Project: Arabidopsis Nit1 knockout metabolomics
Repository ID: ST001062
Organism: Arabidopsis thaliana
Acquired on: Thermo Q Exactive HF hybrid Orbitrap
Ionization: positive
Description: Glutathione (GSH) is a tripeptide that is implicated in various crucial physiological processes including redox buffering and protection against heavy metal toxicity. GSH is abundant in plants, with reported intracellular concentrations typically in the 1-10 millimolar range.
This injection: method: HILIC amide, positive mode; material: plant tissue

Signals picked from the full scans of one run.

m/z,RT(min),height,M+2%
297.228,8.83,5.4e6,35
261.251,8.83,3.8e6,-
60.056,8.83,3.4e6,-
129.314,8.83,2.0e6,-
132.983,8.83,1.9e6,-
115.100,8.83,1.4e6,-
248.208,8.83,1.1e6,-
73.064,8.83,6.5e5,-
577.468,8.83,6.0e5,-
131.543,8.84,2.0e6,-
130.717,8.84,1.9e6,-
482.108,8.84,9.5e5,-
77.039,8.86,8.1e5,-
187.144,8.87,3.3e6,-
290.135,8.89,7.2e5,-
214.102,8.89,7.0e5,-
170.093,8.89,2.1e6,-
133.061,8.89,1.6e6,-
172.072,8.90,2.0e6,-
176.103,8.90,7.6e5,-
118.086,8.91,2.8e6,-
74.097,8.91,2.3e6,-
454.132,8.91,1.7e6,-
365.106,8.91,1.2e6,-
233.186,8.91,6.0e5,-
118.065,8.92,1.9e6,-
367.122,8.92,1.1e6,-
106.050,8.92,9.8e5,-
88.076,8.92,5.3e6,-
74.097,8.92,2.6e6,-
132.048,8.92,9.5e5,-
84.045,8.93,2.0e6,-
219.171,8.93,1.5e6,-
482.108,8.94,1.5e6,-
301.115,8.95,7.3e5,-
214.101,8.95,6.5e5,-
88.076,8.96,5.2e6,-
118.086,8.96,2.8e6,-
157.134,8.96,2.7e6,-
156.150,8.96,2.1e6,-
84.045,8.96,1.8e6,-
348.071,8.96,1.8e6,-
193.132,8.96,1.5e6,-
289.224,8.96,9.2e5,-
175.157,8.96,6.6e5,-
346.047,8.98,2.7e6,11
615.176,8.98,1.6e6,14
102.128,8.98,1.0e6,-
258.110,8.98,1.0e6,-
337.125,8.98,8.0e5,-
77.021,8.98,7.6e5,-
637.157,8.98,7.3e5,-
236.648,8.98,6.9e5,-
214.101,9.00,6.4e5,-
251.070,9.01,3.6e6,5
206.152,9.02,3.8e6,-
188.151,9.02,1.8e6,-
120.066,9.02,6.1e5,-
365.106,9.03,1.6e6,-
61.040,9.03,1.1e6,-
381.080,9.03,9.9e5,-
231.098,9.03,9.7e5,-
156.113,9.03,6.8e5,-
84.045,9.03,1.9e6,-
325.044,9.03,1.8e6,-
233.161,9.05,5.8e5,-
309.130,9.06,4.7e6,2
282.049,9.06,1.7e6,9
369.250,9.07,5.3e6,-
266.075,9.07,4.5e6,-
188.140,9.07,1.9e6,-
233.655,9.07,1.6e6,-
170.118,9.07,6.7e5,-
118.086,9.07,3.2e6,-
74.097,9.07,2.4e6,-
296.161,9.07,8.9e5,-
275.227,9.07,7.8e5,-
146.081,9.07,6.0e5,-
214.102,9.09,6.7e5,-
172.121,9.09,2.7e6,-
343.234,9.09,1.4e6,-
219.146,9.11,2.4e6,-
226.647,9.11,6.0e5,-
116.034,9.12,1.6e6,-
173.140,9.12,6.6e5,-
203.114,9.12,5.8e5,-
176.103,9.13,6.3e5,-
270.101,9.13,5.0e6,-
130.086,9.13,4.9e6,-
274.090,9.13,3.0e6,-
261.059,9.13,1.7e6,-
133.061,9.13,1.4e6,-
365.106,9.13,1.3e6,-
304.151,9.13,1.2e6,-
277.033,9.13,8.0e5,-
290.064,9.13,7.4e5,-
381.080,9.13,6.9e5,-
177.087,9.13,6.8e5,-
292.083,9.13,5.9e5,-
252.108,9.14,4.8e6,-
156.027,9.14,4.1e6,-
170.058,9.14,1.2e6,-
106.050,9.14,1.0e6,-
91.058,9.14,8.7e5,-
178.009,9.14,8.0e5,-
190.158,9.15,4.9e6,-
316.052,9.15,4.1e6,9
74.024,9.15,2.9e6,-
84.081,9.15,2.1e6,-
276.119,9.15,1.5e6,-
189.878,9.15,9.6e5,-
188.446,9.15,8.8e5,-
136.058,9.15,6.9e5,-
295.114,9.15,6.1e5,-
144.138,9.15,5.8e5,-
192.379,9.15,7.4e5,-
186.021,9.15,7.0e5,-
331.112,9.16,9.7e5,-
216.095,9.16,7.0e5,-
77.039,9.16,6.7e5,-
233.113,9.16,6.1e5,-
274.188,9.18,1.2e6,-
244.166,9.18,1.1e6,-
205.155,9.18,9.9e5,-
189.170,9.18,5.1e6,-
550.199,9.18,2.9e6,-
455.117,9.18,2.8e6,9
219.146,9.18,1.7e6,-
505.261,9.19,4.9e6,5
434.188,9.19,1.9e6,-
417.161,9.19,5.8e5,-
214.101,9.21,7.9e5,-
462.219,9.21,5.8e5,-
256.085,9.21,1.6e6,-
189.135,9.22,3.9e6,-
276.119,9.22,1.6e6,-
102.055,9.22,1.5e6,-
214.101,9.22,7.5e5,-
184.028,9.22,7.1e5,-
317.219,9.22,7.0e5,-
174.076,9.23,3.2e6,-
310.114,9.23,6.5e5,-
184.062,9.23,6.2e5,-
331.151,9.23,5.7e5,-
128.071,9.24,8.9e5,-
360.071,9.24,8.3e5,-
192.105,9.24,6.3e5,-
344.195,9.24,1.5e6,-
72.081,9.25,2.9e6,-
275.208,9.25,1.0e6,-
110.071,9.26,4.8e6,-
275.135,9.26,3.9e6,-
206.056,9.26,3.0e6,-
118.065,9.26,1.9e6,-
146.165,9.26,1.8e6,-
257.198,9.26,1.0e6,-
222.030,9.26,9.4e5,-
431.262,9.27,1.3e6,-
358.186,9.27,9.8e5,-
214.080,9.27,7.2e5,-
88.076,9.27,4.6e6,-
144.102,9.27,6.4e5,-
163.133,9.28,2.3e6,-
157.075,9.28,8.9e5,-
178.059,9.29,9.6e5,-
189.171,9.30,7.9e5,-
74.060,9.30,1.1e6,-
347.141,9.31,4.7e6,-
103.058,9.31,3.8e6,-
327.141,9.31,1.7e6,-
165.074,9.31,1.6e6,-
389.122,9.31,6.2e5,-
77.039,9.33,6.2e5,-
74.097,9.34,2.1e6,-
548.173,9.36,1.5e6,-
184.065,9.36,1.0e6,-
184.083,9.36,9.1e5,-
343.124,9.36,4.6e6,-
476.162,9.36,3.3e6,-
388.182,9.36,2.5e6,-
381.080,9.36,2.2e6,-
707.223,9.36,1.2e6,-
181.071,9.36,7.8e5,-
118.065,9.37,1.9e6,-
147.077,9.37,1.6e6,-
118.086,9.39,3.4e6,-
88.076,9.39,5.3e6,-
373.245,9.39,6.7e5,-
349.231,9.41,3.9e6,29
176.116,9.41,3.8e6,-
74.097,9.41,1.8e6,-
130.098,9.41,8.1e5,-
158.093,9.41,7.4e5,-
338.186,9.41,5.6e5,-
205.130,9.42,1.3e6,-
197.101,9.42,1.0e6,-
214.080,9.43,7.1e5,-
184.064,9.43,6.9e5,-
74.097,9.45,2.4e6,-
367.140,9.45,4.8e6,3
527.159,9.46,1.8e6,-
522.204,9.46,1.5e6,-
84.081,9.48,1.4e6,-
779.936,9.48,1.2e6,-
779.770,9.49,1.0e6,-
74.097,9.49,2.2e6,-
330.179,9.49,1.1e6,-
129.102,9.49,1.1e6,-
169.095,9.49,9.9e5,-
222.029,9.49,6.8e5,-
98.060,9.49,6.2e5,-
102.055,9.50,3.3e6,-
84.045,9.50,1.3e6,-
411.272,9.51,5.1e6,-
134.045,9.52,2.2e6,-
109.029,9.52,7.5e5,-
115.087,9.53,4.0e6,-
244.093,9.53,3.2e6,-
293.234,9.53,8.6e5,-
318.203,9.53,6.0e5,-
88.076,9.54,5.0e6,-
102.055,9.54,2.9e6,-
84.045,9.54,1.5e6,-
70.065,9.54,8.6e5,-
316.164,9.54,7.8e5,-
275.053,9.54,6.6e5,-
156.113,9.54,6.2e5,-
118.086,9.55,3.2e6,-
301.224,9.55,1.5e6,-
216.207,9.55,8.6e5,-
203.103,9.55,3.5e6,-
77.039,9.56,6.3e5,-
264.192,9.58,1.1e6,-
88.076,9.59,4.8e6,-
204.135,9.59,1.4e6,-
293.182,9.60,1.1e6,-
214.102,9.61,7.9e5,-
276.167,9.62,9.7e5,-
218.072,9.62,7.4e5,-
88.076,9.63,5.0e6,-
74.097,9.63,2.3e6,-
84.045,9.63,1.4e6,-
191.122,9.63,5.7e5,-
118.086,9.64,3.3e6,-
260.054,9.64,1.1e6,-
250.094,9.64,9.3e5,-
298.097,9.64,7.5e5,-
99.784,9.64,6.4e5,-
147.077,9.65,1.6e6,-
304.187,9.65,1.4e6,-
365.106,9.66,1.3e6,-
84.045,9.66,1.3e6,-
360.151,9.66,8.6e5,-
74.097,9.66,2.5e6,-
232.141,9.66,6.7e5,-
497.149,9.66,5.7e5,-
118.086,9.67,3.4e6,-
72.081,9.67,7.7e5,-
492.193,9.67,6.3e5,-
184.986,9.68,6.7e5,-
88.076,9.70,4.9e6,-
77.039,9.70,5.9e5,-
102.055,9.70,1.5e6,-
302.117,9.70,7.5e5,-
259.148,9.70,6.4e5,-
296.030,9.70,6.2e5,-
204.134,9.71,6.3e5,-
74.097,9.72,2.3e6,-
337.172,9.73,6.7e5,-
130.050,9.76,3.3e6,-
156.077,9.76,2.0e6,-
233.186,9.76,5.7e5,-
298.188,9.77,5.3e6,-
88.076,9.77,5.0e6,-
304.151,9.77,2.3e6,-
379.085,9.77,1.6e6,-
118.086,9.77,3.3e6,-
374.130,9.77,2.6e6,-
261.156,9.77,7.2e5,-
90.055,9.77,5.8e5,-
502.117,9.78,1.4e6,-
123.040,9.80,3.1e6,-
214.102,9.80,7.6e5,-
323.092,9.80,1.4e6,-
291.222,9.80,1.2e6,-
202.971,9.80,1.1e6,-
217.089,9.80,6.5e5,-
83.536,9.81,5.2e6,-
95.044,9.81,3.8e6,-
129.139,9.81,3.7e6,-
94.545,9.81,2.4e6,-
112.112,9.81,1.1e6,-
526.903,9.81,1.0e6,-
538.937,9.81,9.5e5,-
469.915,9.81,8.8e5,-
333.965,9.81,8.7e5,-
497.910,9.81,8.7e5,-
297.944,9.81,8.0e5,-
610.890,9.81,7.8e5,-
298.941,9.81,7.8e5,-
384.927,9.81,7.7e5,-
243.218,9.81,7.4e5,-
452.951,9.81,7.1e5,-
611.891,9.81,7.0e5,-
524.904,9.81,6.0e5,-
699.875,9.81,6.0e5,-
638.884,9.81,5.9e5,-
425.953,9.82,5.3e6,27
424.956,9.82,5.2e6,-
82.014,9.82,5.0e6,-
338.971,9.82,4.3e6,-
339.967,9.82,4.2e6,14
286.959,9.82,3.5e6,-
218.984,9.82,3.1e6,-
182.963,9.82,3.0e6,-
400.940,9.82,3.0e6,-
314.954,9.82,2.8e6,-
268.948,9.82,2.6e6,-
73.532,9.82,2.4e6,-
410.924,9.82,2.4e6,-
68.982,9.82,2.3e6,-
332.964,9.82,2.2e6,-
296.943,9.82,2.1e6,-
86.993,9.82,1.9e6,-
71.029,9.82,1.8e6,-
401.940,9.82,1.8e6,-
269.011,9.82,1.7e6,-
114.004,9.82,1.6e6,-
496.909,9.82,1.5e6,-
411.925,9.82,1.5e6,-
288.956,9.82,1.4e6,-
382.929,9.82,1.4e6,-
287.960,9.82,1.4e6,-
62.024,9.82,1.2e6,-
412.921,9.82,1.2e6,-
584.894,9.82,1.2e6,47
539.934,9.82,1.1e6,36
451.950,9.82,1.1e6,-
498.907,9.82,1.1e6,44
468.914,9.82,1.1e6,-
316.951,9.82,1.1e6,-
245.995,9.82,1.1e6,-
139.527,9.82,9.5e5,-
583.895,9.82,9.5e5,-
269.949,9.82,9.2e5,-
582.895,9.82,9.1e5,-
515.921,9.82,9.0e5,-
612.888,9.82,8.5e5,-
383.930,9.82,8.4e5,-
148.028,9.82,8.3e5,-
111.006,9.82,8.2e5,-
334.962,9.82,7.8e5,-
359.975,9.82,7.5e5,-
304.970,9.82,7.4e5,-
92.044,9.82,7.3e5,-
83.015,9.82,7.2e5,-
453.949,9.82,6.9e5,-
430.932,9.82,6.7e5,-
640.884,9.82,6.0e5,-
309.975,9.82,4.7e6,-
171.044,9.82,3.2e6,-
155.030,9.82,2.3e6,-
170.046,9.82,2.2e6,-
100.024,9.82,2.0e6,-
327.985,9.82,2.0e6,-
125.038,9.82,1.7e6,-
402.937,9.82,1.7e6,33
514.920,9.82,1.1e6,-
537.936,9.82,1.0e6,-
516.918,9.82,1.0e6,-
66.252,9.82,9.0e5,-
328.987,9.82,8.6e5,-
329.983,9.82,7.6e5,-
164.067,9.82,7.2e5,-
66.254,9.82,6.1e5,-
241.016,9.82,5.9e5,-
94.546,9.83,3.0e6,-
379.998,9.83,2.9e6,-
380.994,9.83,2.7e6,-
310.976,9.83,2.1e6,-
311.972,9.83,1.9e6,-
324.213,9.83,1.4e6,-
123.055,9.83,1.4e6,-
103.051,9.83,1.3e6,-
92.043,9.83,7.9e5,-
470.913,9.83,7.7e5,-
377.534,9.83,7.3e5,-
698.874,9.83,6.7e5,-
395.961,9.83,6.0e5,-
146.030,9.84,4.2e6,-
129.023,9.84,3.1e6,-
244.998,9.84,1.8e6,-
403.049,9.84,1.4e6,-
219.985,9.84,1.1e6,-
428.934,9.84,8.9e5,-
413.923,9.84,7.3e5,-
77.039,9.84,6.7e5,-
80.034,9.84,6.4e5,-
335.074,9.84,4.7e6,-
83.536,9.84,4.6e6,-
